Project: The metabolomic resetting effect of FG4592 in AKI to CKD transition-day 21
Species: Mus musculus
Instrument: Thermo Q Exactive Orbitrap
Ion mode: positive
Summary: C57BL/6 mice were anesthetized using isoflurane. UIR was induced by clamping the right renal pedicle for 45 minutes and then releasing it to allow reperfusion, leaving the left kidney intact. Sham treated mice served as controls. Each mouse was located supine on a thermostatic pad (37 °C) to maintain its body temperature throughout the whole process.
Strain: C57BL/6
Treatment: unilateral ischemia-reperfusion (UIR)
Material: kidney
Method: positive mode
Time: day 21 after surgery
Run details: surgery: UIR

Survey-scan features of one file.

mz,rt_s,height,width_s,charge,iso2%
534.5,834,6.3e5,8,-,-
198.2,834,5.5e5,6,-,-
440.4,834,4.1e5,9,-,-
293.2,834,3.1e5,79,-,-
446.4,834,2.8e5,9,-,-
152.1,834,2.0e5,18,-,-
352.4,836,3.5e6,6,1,5
167.1,836,1.9e6,6,1,8
330.3,836,1.2e6,6,-,-
548.3,836,9.6e5,6,-,-
785.6,836,6.7e5,31,1,-
788.6,836,6.7e5,27,1,-
714.5,836,5.7e5,24,1,-
743.5,836,5.6e5,27,-,-
141.1,836,5.2e5,6,-,-
788.7,836,5.2e5,15,1,-
745.6,836,3.9e5,43,1,29
510.4,836,3.7e5,18,-,-
763.6,836,3.6e5,11,1,-
826.7,836,2.7e5,14,-,-
802.7,836,2.5e5,23,-,-
740.5,836,2.3e5,26,-,-
858.6,836,2.2e5,6,-,-
688.5,836,2.1e5,11,-,-
718.5,836,2.1e5,24,-,-
136.1,836,2.1e5,36,-,-
275.2,836,2.0e5,21,-,-
758.6,837,4.0e6,35,1,-
170.1,837,3.5e6,6,-,-
780.6,837,3.4e6,36,1,-
728.5,837,1.8e6,30,-,-
814.7,837,1.7e6,14,1,9
782.6,837,1.7e6,31,1,-
885.6,837,1.4e6,17,-,-
281.2,837,1.2e6,6,-,-
175.1,837,1.2e6,11,-,-
144.1,837,6.8e5,40,-,-
836.6,837,6.6e5,15,1,25
140.1,837,6.0e5,17,-,-
701.6,837,5.0e5,31,1,-
149.1,837,4.9e5,8,-,-
270.3,837,4.8e5,8,-,-
887.6,837,4.7e5,15,1,-
317.3,837,4.6e5,4,-,-
144.1,837,4.3e5,23,-,-
757.6,837,4.0e5,33,-,-
337.3,837,3.4e5,6,-,-
830.6,837,3.3e5,11,-,-
682.6,837,3.1e5,33,-,-
311.3,837,3.1e5,9,-,-
719.5,837,2.6e5,20,-,-
774.6,837,2.5e5,26,-,-
690.5,837,2.4e5,14,-,-
600.5,837,2.4e5,23,-,-
295.2,837,2.3e5,9,-,-
746.6,837,2.3e5,29,1,-
768.6,837,2.2e5,26,-,-
488.5,837,2.1e5,11,-,-
172.2,837,2.1e5,11,-,-
732.5,837,2.1e5,24,-,-
810.6,837,2.1e5,25,-,-
478.3,839,3.9e6,5,-,-
118.1,839,3.7e6,9,1,-
297.2,839,3.3e6,23,1,-
296.2,839,2.3e6,27,-,-
361.3,839,1.5e6,5,-,-
158.1,839,9.2e5,5,-,-
253.2,839,8.6e5,8,-,-
663.5,839,7.4e5,21,1,-
730.5,839,6.7e5,17,1,-
708.5,839,6.3e5,11,1,-
374.3,839,5.4e5,11,-,-
786.6,839,4.6e5,31,-,-
871.6,839,4.0e5,15,-,-
183.1,839,3.4e5,10,-,-
158.2,839,3.3e5,9,-,-
680.5,839,3.0e5,15,-,-
770.6,839,2.1e5,23,-,-
822.6,839,2.0e5,24,-,-
369.4,840,4.9e5,6,-,-
